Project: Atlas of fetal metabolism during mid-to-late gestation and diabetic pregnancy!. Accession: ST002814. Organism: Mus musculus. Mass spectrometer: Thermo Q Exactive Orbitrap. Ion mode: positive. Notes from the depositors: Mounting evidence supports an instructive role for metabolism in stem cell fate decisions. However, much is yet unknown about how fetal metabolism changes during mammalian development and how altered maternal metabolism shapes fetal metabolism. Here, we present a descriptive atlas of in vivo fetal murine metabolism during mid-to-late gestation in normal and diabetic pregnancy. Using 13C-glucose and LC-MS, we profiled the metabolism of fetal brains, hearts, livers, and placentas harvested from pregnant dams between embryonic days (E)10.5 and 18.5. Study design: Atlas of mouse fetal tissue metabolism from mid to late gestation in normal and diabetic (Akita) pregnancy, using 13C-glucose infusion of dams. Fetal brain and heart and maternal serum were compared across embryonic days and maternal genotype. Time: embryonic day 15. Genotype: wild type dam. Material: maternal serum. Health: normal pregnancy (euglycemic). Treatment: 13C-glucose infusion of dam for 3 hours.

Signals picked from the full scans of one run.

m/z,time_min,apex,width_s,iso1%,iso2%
203.138,5.82,2.6e5,25,-,-
116.052,5.82,1.5e5,19,-,-
245.148,5.82,4.6e4,25,-,-
337.159,5.82,4.5e4,22,-,-
320.159,5.82,3.9e4,12,-,-
302.158,5.82,2.5e4,19,-,-
90.055,5.87,2.6e5,12,-,-
116.086,5.87,2.3e5,25,-,-
250.139,5.87,2.1e5,16,-,-
116.064,5.87,1.6e5,29,-,-
116.051,5.87,1.2e5,12,-,-
262.138,5.87,6.7e4,19,-,-
230.132,5.87,4.6e4,25,-,-
116.048,5.87,4.5e4,32,-,-
381.178,5.87,3.8e4,37,-,-
456.101,5.87,3.1e4,19,-,-
225.115,5.87,2.9e4,25,-,-
113.035,5.87,2.3e4,12,-,-
360.078,5.87,2.3e4,16,-,-
394.091,5.87,2.0e4,16,-,-
286.175,5.92,8.0e4,32,-,-
117.059,5.92,7.8e4,25,-,-
133.054,5.92,5.3e4,16,-,-
309.146,5.92,5.1e4,28,-,-
872.125,5.92,3.9e4,44,-,-
245.123,5.92,3.5e4,19,-,-
90.092,5.92,3.3e4,54,-,-
231.170,5.92,3.2e4,19,-,-
420.087,5.92,2.9e4,16,-,-
138.052,5.97,2.5e5,22,-,-
160.096,5.97,1.8e5,43,9,-
211.104,5.97,1.5e5,22,-,-
731.237,5.97,1.4e5,22,46,-
120.084,5.97,1.2e5,22,-,-
354.201,5.97,8.9e4,32,23,-
382.124,5.97,6.7e4,22,-,-
160.034,5.97,5.4e4,22,-,-
276.125,5.97,4.4e4,31,-,-
227.078,5.97,4.2e4,25,-,-
498.279,5.97,3.4e4,19,-,-
121.087,5.97,2.6e4,25,-,-
117.068,6.03,3.6e5,16,-,-
116.088,6.03,3.5e5,12,-,-
116.076,6.03,2.6e5,22,-,-
116.077,6.03,1.7e5,19,-,-
968.360,6.03,1.5e5,25,-,-
133.019,6.03,1.0e5,32,-,-
227.138,6.03,6.8e4,29,-,-
182.071,6.03,5.8e4,16,-,-
219.133,6.03,5.5e4,28,-,-
748.226,6.03,5.5e4,28,66,-
972.147,6.03,5.4e4,32,-,-
873.328,6.03,5.4e4,41,-,-
217.117,6.03,4.2e4,28,-,-
133.082,6.03,4.0e4,13,-,-
174.148,6.03,2.6e4,32,-,-
249.120,6.03,2.3e4,25,-,-
255.133,6.03,2.2e4,16,-,-
152.070,6.03,2.2e4,22,-,-
107.805,6.03,2.1e4,32,-,-
229.154,6.08,3.0e5,25,11,-
116.079,6.08,2.2e5,25,-,-
133.077,6.08,1.4e5,22,-,-
968.918,6.08,1.1e5,32,30,-
133.020,6.08,1.1e5,19,-,-
133.066,6.08,1.0e5,25,-,-
971.366,6.08,7.7e4,35,-,-
190.143,6.08,6.1e4,25,-,-
157.097,6.08,4.7e4,44,-,-
133.040,6.08,4.2e4,13,-,-
225.086,6.08,4.1e4,29,-,-
107.842,6.08,3.0e4,38,-,-
124.097,6.08,2.8e4,79,-,-
121.065,6.08,1.9e4,16,-,-
273.107,6.08,1.7e4,12,-,-
116.038,6.13,3.8e5,19,-,-
147.044,6.13,2.2e5,22,-,-
250.050,6.13,1.8e5,54,-,-
123.044,6.13,1.7e5,22,-,-
226.044,6.13,1.7e5,22,-,-
968.471,6.13,1.6e5,38,-,-
116.089,6.13,1.6e5,25,-,-
119.049,6.13,1.5e5,19,-,-
265.113,6.13,1.1e5,22,-,-
969.028,6.13,8.3e4,41,-,-
115.052,6.13,5.7e4,16,-,-
297.143,6.13,5.6e4,22,-,-
183.077,6.13,4.9e4,25,-,-
966.701,6.13,4.6e4,25,-,-
871.524,6.13,3.7e4,19,154,-
290.159,6.13,3.6e4,22,-,-
115.083,6.13,3.1e4,19,-,-
186.148,6.13,2.1e4,63,-,-
206.066,6.13,1.9e4,45,-,-
970.252,6.19,4.0e5,41,124,-
161.091,6.19,3.8e5,22,15,-
314.133,6.19,3.4e5,19,15,-
970.809,6.19,2.8e5,48,-,-
143.081,6.19,2.7e5,25,-,-
162.133,6.19,2.3e5,29,13,-
